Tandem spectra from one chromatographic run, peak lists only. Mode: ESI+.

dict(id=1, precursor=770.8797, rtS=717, peakList=[(226.951, 1000), (184.075, 846), (634.870, 796), (498.900, 662), (566.894, 623), (430.913, 369), (158.962, 358), (768.495, 338), (362.929, 331), (158.979, 289), (177.113, 261), (765.745, 254), (641.519, 235), (730.680, 235)])

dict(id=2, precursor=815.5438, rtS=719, peakList=[(226.952, 1000), (265.261, 969), (813.596, 847), (540.908, 816), (813.337, 806), (184.076, 694), (265.952, 653), (811.498, 632), (295.181, 602), (189.083, 541), (638.939, 541), (315.151, 520), (368.887, 520), (731.400, 510)])

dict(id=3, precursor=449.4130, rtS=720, peakList=[(226.954, 1000), (447.279, 754), (407.323, 738), (381.297, 704), (242.922, 503), (447.383, 363), (210.957, 358), (171.006, 352), (183.062, 346), (446.796, 335), (132.121, 318), (447.776, 318), (210.042, 307), (365.126, 307)])

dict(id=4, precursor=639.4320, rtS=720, peakList=[(569.320, 1000), (636.551, 895), (570.311, 762), (636.417, 695), (363.349, 667), (229.121, 657), (587.344, 647), (635.165, 638), (306.029, 610), (521.813, 610), (449.912, 571), (555.502, 533), (553.294, 524), (134.971, 514)])

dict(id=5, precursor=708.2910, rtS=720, peakList=[(667.236, 1000), (669.233, 782), (668.240, 374), (651.210, 344), (641.518, 272), (642.510, 213), (653.208, 191), (652.214, 190), (433.128, 186), (670.227, 184), (688.135, 125), (706.568, 123), (706.768, 123), (706.474, 115)])

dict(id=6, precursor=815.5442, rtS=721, peakList=[(226.951, 1000), (265.266, 492), (184.073, 441), (755.246, 379), (525.287, 356), (749.723, 345), (813.580, 345), (746.626, 333), (298.988, 317), (420.895, 305), (797.629, 300), (133.984, 294), (767.064, 294), (811.545, 294)])

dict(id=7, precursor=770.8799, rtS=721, peakList=[(226.951, 1000), (184.075, 641), (566.893, 406), (498.903, 375), (567.885, 324), (577.518, 309), (430.915, 297), (745.512, 286), (481.246, 266), (635.902, 232), (702.854, 232), (493.417, 228), (768.589, 228), (355.140, 220)])

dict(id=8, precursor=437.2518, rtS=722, peakList=[(167.059, 1000), (175.932, 886), (245.216, 829), (274.801, 815), (434.750, 757), (339.861, 715), (435.273, 715), (188.190, 686), (254.851, 686), (367.048, 686), (270.972, 672), (339.197, 643), (432.488, 643), (246.939, 629)])

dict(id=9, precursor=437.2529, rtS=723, peakList=[(435.231, 1000), (397.240, 958), (435.276, 775), (163.099, 760), (261.168, 732), (304.985, 732), (125.133, 676), (267.131, 648), (434.292, 619), (145.047, 592), (355.172, 592), (434.197, 577), (189.225, 563), (371.229, 563)])

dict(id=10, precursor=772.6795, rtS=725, peakList=[(226.950, 1000), (184.073, 886), (430.911, 654), (158.962, 645), (566.894, 555), (498.896, 445), (499.908, 409), (538.915, 345), (494.431, 323), (567.886, 309), (485.321, 300), (124.999, 277), (565.567, 277), (174.954, 264)])

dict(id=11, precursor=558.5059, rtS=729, peakList=[(556.446, 1000), (226.953, 769), (282.282, 615), (135.078, 596), (485.230, 586), (387.182, 577), (522.836, 558), (389.323, 539), (491.424, 529), (556.321, 529), (555.304, 510), (295.037, 500), (368.360, 500), (371.231, 500)])

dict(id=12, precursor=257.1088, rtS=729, peakList=[(255.067, 1000), (233.052, 481), (255.159, 481), (239.152, 443), (120.982, 424), (167.087, 424), (167.849, 424), (187.059, 387), (224.137, 377), (240.149, 358), (255.182, 358)])

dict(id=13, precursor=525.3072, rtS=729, peakList=[(268.297, 1000), (402.065, 904), (523.258, 836), (421.291, 808), (173.080, 794), (521.999, 781), (347.384, 767), (410.132, 754), (455.245, 726), (403.147, 713), (107.073, 671), (226.951, 671), (485.953, 671), (516.260, 671)])

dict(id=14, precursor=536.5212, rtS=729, peakList=[(262.254, 1000), (518.493, 876), (519.493, 343), (265.963, 279), (263.254, 132), (280.265, 89), (250.251, 86), (264.265, 82), (282.282, 81), (454.808, 81), (473.456, 81), (501.485, 79), (510.014, 72), (281.268, 69)])

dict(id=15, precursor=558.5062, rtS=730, peakList=[(556.314, 1000), (555.444, 878), (226.950, 809), (556.438, 800), (215.173, 548), (347.131, 531), (355.968, 522), (195.058, 478), (281.303, 478), (294.935, 461), (216.969, 452), (218.919, 452), (227.953, 452), (333.846, 452)])

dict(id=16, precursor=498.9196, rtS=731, peakList=[(226.950, 1000), (158.964, 241), (362.925, 222), (497.267, 180), (230.873, 105), (331.096, 92), (481.328, 92), (363.930, 91), (129.038, 89), (174.173, 89), (288.039, 89), (296.820, 89), (280.719, 87), (496.546, 87)])

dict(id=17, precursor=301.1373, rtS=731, peakList=[(269.797, 1000), (219.995, 873), (283.174, 730), (129.986, 698), (299.101, 682), (142.954, 635), (259.102, 635), (269.151, 635), (229.066, 619)])

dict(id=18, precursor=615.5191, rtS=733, peakList=[(613.343, 1000), (612.919, 140), (331.177, 113), (359.264, 113), (527.495, 112), (600.595, 108), (516.889, 105), (481.255, 101), (147.065, 100), (275.032, 98), (222.178, 96), (483.881, 95), (458.247, 90), (478.095, 90)])

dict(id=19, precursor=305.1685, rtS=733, peakList=[(303.101, 1000), (182.142, 395), (209.195, 384), (294.873, 379), (261.178, 373), (121.894, 367), (139.916, 322), (129.993, 254), (209.791, 249), (217.119, 243)])

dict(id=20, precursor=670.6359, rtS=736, peakList=[(667.401, 1000), (401.929, 638), (469.919, 607), (667.460, 335), (283.265, 323), (668.413, 323), (311.294, 300), (226.950, 280), (667.762, 276), (633.495, 249), (540.913, 237), (637.010, 230), (130.052, 222), (441.318, 222)])

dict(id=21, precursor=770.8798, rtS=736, peakList=[(226.951, 1000), (362.930, 333), (184.072, 240), (768.637, 225), (577.521, 223), (489.384, 203), (634.870, 200), (430.911, 178), (499.897, 176), (624.862, 174), (493.423, 154), (265.975, 152), (294.945, 152), (767.691, 152)])

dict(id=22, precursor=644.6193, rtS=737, peakList=[(264.267, 1000), (630.621, 840), (641.523, 377), (252.266, 268), (641.409, 194), (642.513, 169), (474.231, 146), (612.608, 135), (641.316, 122), (265.271, 118), (315.106, 112), (573.573, 110), (631.621, 109), (197.972, 99)])

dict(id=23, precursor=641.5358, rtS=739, peakList=[(639.407, 1000), (160.971, 98), (366.375, 97), (122.095, 77), (367.063, 77), (469.033, 76), (118.997, 75), (226.960, 75), (585.527, 75), (635.760, 73), (158.961, 72), (371.359, 67), (476.474, 67), (135.094, 66)])

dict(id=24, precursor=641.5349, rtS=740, peakList=[(639.406, 1000), (108.080, 78), (230.115, 55), (639.231, 48), (575.420, 48), (304.964, 43), (617.904, 43), (568.310, 42), (610.365, 42), (633.149, 42), (356.866, 42), (464.186, 42), (570.315, 42), (638.417, 42)])

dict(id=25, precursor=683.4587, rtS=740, peakList=[(613.341, 1000), (597.332, 727), (615.484, 697), (638.411, 687), (267.056, 616), (555.858, 616), (355.266, 576), (233.228, 556), (103.914, 525), (331.169, 525), (680.468, 525), (149.047, 515), (680.608, 515), (447.910, 505)])

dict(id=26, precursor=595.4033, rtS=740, peakList=[(525.284, 1000), (593.396, 802), (592.329, 653), (173.078, 587), (593.513, 529), (239.157, 504), (360.434, 496), (211.839, 488), (216.916, 488), (393.909, 488), (531.941, 471), (133.082, 463), (230.115, 463), (449.296, 446)])

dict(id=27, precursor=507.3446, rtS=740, peakList=[(437.232, 1000), (438.238, 427), (176.989, 406), (265.969, 406), (441.305, 406), (433.729, 392), (121.067, 385), (505.768, 385), (426.139, 371), (184.110, 364), (217.104, 357), (221.138, 350), (505.414, 350), (381.184, 343)])

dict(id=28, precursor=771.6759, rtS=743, peakList=[(184.074, 1000), (493.420, 793), (577.521, 607), (769.628, 593), (362.927, 573), (467.409, 457), (226.952, 446), (239.234, 410), (430.908, 377), (578.522, 300), (515.408, 287), (489.385, 280), (498.899, 273), (164.985, 270)])

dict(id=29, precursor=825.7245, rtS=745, peakList=[(216.928, 1000), (184.070, 972), (446.892, 645), (362.928, 626), (469.331, 589), (571.447, 570), (628.483, 561), (823.543, 561), (277.969, 551), (185.079, 514), (261.223, 505), (529.183, 495), (164.043, 486), (95.085, 477)])

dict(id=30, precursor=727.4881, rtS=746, peakList=[(226.956, 1000), (265.955, 762), (184.077, 733), (525.286, 705), (725.502, 705), (456.796, 571), (723.545, 562), (651.213, 495), (161.133, 467), (340.895, 467), (674.322, 467), (590.955, 457), (725.237, 448), (304.968, 428)])

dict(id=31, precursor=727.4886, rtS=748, peakList=[(685.426, 1000), (420.882, 366), (440.952, 360), (725.507, 343), (433.092, 337), (441.299, 326), (261.182, 320), (725.413, 320), (268.955, 314), (600.843, 309), (724.423, 303), (725.650, 297), (285.210, 291), (456.932, 291)])

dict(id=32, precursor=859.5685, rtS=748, peakList=[(226.949, 1000), (244.130, 272), (397.225, 267), (426.743, 258), (566.315, 249), (721.941, 249), (855.538, 249), (265.965, 244), (310.202, 240), (502.186, 240), (673.511, 230), (773.445, 230), (294.969, 221), (266.982, 217)])

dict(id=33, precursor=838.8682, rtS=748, peakList=[(226.951, 1000), (566.889, 249), (771.651, 228), (702.868, 218), (362.928, 171), (835.677, 159), (430.918, 158), (772.648, 140), (771.490, 138), (146.985, 92), (521.467, 86), (251.231, 80), (265.098, 77), (292.861, 76)])

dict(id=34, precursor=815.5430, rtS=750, peakList=[(184.073, 1000), (464.233, 806), (226.951, 765), (813.665, 745), (812.182, 735), (264.271, 602), (552.061, 592), (220.134, 582), (306.178, 582), (473.119, 582), (813.614, 571), (270.977, 561), (517.459, 551), (275.042, 541)])

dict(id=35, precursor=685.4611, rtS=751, peakList=[(683.461, 1000), (685.462, 818), (226.955, 153), (616.573, 138), (221.098, 124), (147.075, 96), (336.942, 93), (342.033, 85), (620.586, 83), (615.516, 81), (280.973, 78), (299.105, 74), (567.094, 74), (149.047, 72)])

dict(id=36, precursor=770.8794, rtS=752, peakList=[(226.959, 1000), (498.921, 379), (634.898, 340), (430.923, 268), (566.913, 222), (158.969, 165), (184.080, 151), (108.084, 146), (362.988, 129), (473.257, 124), (337.146, 113), (362.938, 111), (690.354, 100), (219.219, 97)])

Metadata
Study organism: Homo sapiens
MS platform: maXis
Preparation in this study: Samples extracted with ethyl acetate or methanol; analysed by LC-MS/MS on a maXis qTOF instrument.
Sample: extract: ethyl acetate; clinical group: cystic fibrosis
Data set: Lung cysticFibrosis tandemMS
